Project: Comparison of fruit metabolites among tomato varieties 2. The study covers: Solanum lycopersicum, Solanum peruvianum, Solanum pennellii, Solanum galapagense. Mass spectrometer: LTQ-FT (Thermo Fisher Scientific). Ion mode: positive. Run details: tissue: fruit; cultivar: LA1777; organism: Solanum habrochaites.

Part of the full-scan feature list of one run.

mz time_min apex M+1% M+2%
235.181 31.03 4.4e5 15 -
268.263 31.06 2.5e5 - -
268.263 31.12 1.0e6 18 -
268.264 31.18 6.1e5 30 -
235.180 31.28 4.6e5 - -
380.032 31.28 1.6e5 - -
318.300 31.48 1.4e6 18 -
235.180 31.48 4.6e5 14 -
318.303 31.50 9.9e4 - -
235.180 31.90 4.6e5 - -
274.180 32.07 1.3e5 18 -
235.181 32.16 4.2e5 - -
235.180 32.27 4.5e5 - -
380.032 32.82 1.6e5 - -
233.154 32.88 1.2e5 16 -
233.154 32.97 1.2e5 16 -
228.196 33.00 9.0e4 16 -
235.180 33.12 4.7e5 1 1
376.038 33.29 5.8e5 - -
377.041 33.39 9.2e4 - -
380.032 33.43 1.7e5 - -
376.039 33.63 5.3e5 - -
235.180 33.63 5.1e5 - -
376.039 33.80 5.9e5 - -
378.035 33.84 5.5e5 - -
235.180 33.84 5.3e5 - -
810.917 33.84 2.4e5 - -
249.206 34.04 3.6e5 17 -
266.233 34.09 4.8e5 1 -
387.180 34.09 2.7e5 11 -
790.381 34.09 1.1e5 44 -
404.207 34.09 1.0e5 - -
249.206 34.12 4.5e5 13 -
266.233 34.15 5.1e5 1 -
379.039 34.18 9.0e4 - -
235.180 34.21 4.8e5 15 -
235.181 34.27 4.8e5 15 -
296.295 34.29 6.0e5 18 -
266.233 34.29 2.2e5 - -
253.085 34.45 8.1e6 9 1
505.164 34.45 1.8e6 32 4
254.089 34.45 1.1e6 7 -
253.082 34.48 3.9e5 8 10
294.112 34.48 1.0e5 - -
254.089 34.54 7.3e5 - -
253.086 34.63 9.9e5 - -
253.086 34.68 3.8e5 - -
235.180 34.74 5.1e5 - -
811.419 34.80 9.7e4 - -
379.039 34.80 8.6e4 - -
235.180 35.09 5.5e5 - -
540.613 35.09 1.1e5 10 -
376.038 35.25 6.1e5 14 -
235.181 35.31 5.0e5 15 -
378.035 35.38 5.9e5 15 -
235.180 35.38 5.6e5 - -
377.042 35.53 8.6e4 - -
235.181 35.57 4.9e5 16 -
235.181 35.77 5.2e5 - -
376.038 35.87 6.2e5 - -
518.325 35.97 8.7e4 25 -
378.035 36.03 5.8e5 17 1
377.042 36.03 9.3e4 38 104
378.036 36.10 5.4e5 18 1
376.038 36.23 5.9e5 16 -
329.005 36.23 1.3e5 7 29
327.008 36.25 1.3e5 - -
327.009 36.28 1.2e5 - -
329.006 36.31 1.2e5 8 30
235.181 36.34 5.3e5 - -
235.181 36.46 5.3e5 - -
376.038 36.59 5.8e5 17 -
235.180 36.69 5.6e5 - -
378.036 36.79 5.7e5 - -
235.181 36.82 5.2e5 - -
376.038 36.99 6.1e5 14 -
376.039 37.12 5.6e5 - -
478.293 37.12 3.0e5 20 -
324.326 37.34 1.4e5 - -
235.181 37.60 5.7e5 - -
478.293 37.82 2.1e5 23 -
846.551 37.85 8.8e4 47 -
235.181 37.89 6.1e5 14 -
790.245 38.01 1.3e5 43 98
415.212 38.04 5.9e5 22 -
432.239 38.04 2.0e5 23 -
846.445 38.04 1.8e5 49 14
1023.489 38.04 1.3e5 62 16
415.207 38.04 9.0e4 24 -
235.181 38.23 5.8e5 11 -
378.035 38.30 5.8e5 - -
378.036 38.39 6.1e5 - -
377.042 38.42 9.3e4 - -
540.948 38.59 9.1e4 - -
378.035 38.69 5.9e5 - -
520.340 38.81 6.8e5 25 3
235.180 38.81 5.9e5 - -
520.333 38.81 9.4e4 26 -
235.181 38.86 5.8e5 - -
378.036 38.89 5.5e5 - -
377.042 38.95 9.2e4 - -
235.181 39.15 5.8e5 - -
378.035 39.25 6.1e5 - -
235.181 39.28 5.7e5 - -
235.181 39.48 5.4e5 - -
346.093 39.60 1.1e5 14 28
520.340 39.65 5.2e5 24 3
377.042 39.65 8.7e4 - -
235.181 39.79 5.9e5 - -
235.181 39.85 6.3e5 13 -
378.035 39.85 6.3e5 - -
235.181 39.94 5.7e5 15 -
454.293 39.94 5.4e5 20 -
235.181 40.16 5.9e5 - -
378.035 40.19 6.3e5 15 -
235.181 40.36 5.8e5 14 -
235.181 40.53 6.1e5 - -
377.042 40.53 9.6e4 - -
297.243 40.72 1.7e5 19 -
378.036 40.78 5.9e5 - -
235.181 40.94 5.9e5 - -
377.042 41.00 9.1e4 - -
378.035 41.04 6.1e5 - -
235.181 41.07 6.4e5 - -
317.196 41.19 3.2e5 14 -
696.383 41.19 2.0e5 28 7
378.035 41.25 6.4e5 - -
235.181 41.28 6.2e5 14 -
317.197 41.28 1.4e5 - -
214.217 41.34 1.1e5 12 -
377.042 41.45 9.5e4 - -
735.435 41.66 1.2e5 31 -
377.042 41.88 9.3e4 - -
235.181 41.96 6.5e5 - -
379.039 42.00 9.6e4 - -
236.184 42.06 9.5e4 - -
235.181 42.21 6.6e5 - -
876.608 42.24 1.2e5 47 -
295.227 42.26 2.1e5 18 -
235.181 42.29 6.4e5 - -
317.197 42.77 2.2e5 13 -
710.400 42.77 1.7e5 28 -
276.197 42.87 2.1e5 23 -
276.196 42.92 3.8e5 13 -
379.040 42.92 1.3e5 - -
235.181 42.95 8.9e5 12 -
496.341 42.97 1.0e6 23 2
276.196 42.97 5.9e5 18 -
609.270 42.97 1.8e5 37 10
496.333 42.97 1.4e5 23 -
610.287 42.99 3.8e5 20 -
235.170 43.02 1.5e5 14 -
609.293 43.02 9.8e4 - -
235.181 43.12 8.2e5 - -
228.233 43.31 9.6e4 - -
937.594 43.48 1.7e5 - -
235.181 43.51 7.0e5 - -
775.539 43.54 2.2e5 - -
613.486 43.60 2.2e5 41 -
295.227 43.63 2.2e5 - -
776.544 43.63 9.7e4 - -
235.181 43.77 6.9e5 13 -
954.622 43.88 1.6e5 44 13
609.271 43.91 1.9e5 28 -
609.283 43.94 1.2e6 33 -
235.181 43.94 9.3e5 13 -
380.033 43.94 2.6e5 14 -
758.553 43.94 1.7e5 - -
377.042 43.94 1.4e5 - -
758.572 44.02 1.8e6 44 10
810.416 44.05 2.8e5 - -
235.181 44.13 8.0e5 - -
235.181 44.19 8.1e5 10 -
236.184 44.55 9.2e4 - -
758.553 44.61 1.0e5 - -
380.034 44.66 1.5e5 - -
235.181 44.78 6.8e5 14 -
235.181 44.87 7.1e5 1 -
235.181 45.26 7.1e5 - -
856.545 45.30 1.5e5 48 12
379.039 45.42 9.4e4 - -
235.181 45.45 6.4e5 - -
379.040 45.82 9.4e4 - -
235.181 45.94 6.3e5 - -
235.181 46.16 6.4e5 12 -
236.184 46.29 9.2e4 - -
235.181 46.55 7.1e5 12 -
716.508 46.80 8.8e4 - -
235.181 46.83 6.8e5 14 -
380.035 47.02 1.5e5 - -
716.525 47.10 7.9e5 40 8
235.181 47.21 6.8e5 12 -
235.181 47.32 7.1e5 13 -
235.181 47.78 7.4e5 - -
377.042 47.98 9.1e4 - -
235.181 48.01 6.9e5 14 -
235.181 48.37 7.2e5 13 -
372.291 48.51 2.1e5 21 -
236.184 48.54 9.6e4 - -
235.181 48.71 8.0e5 13 -
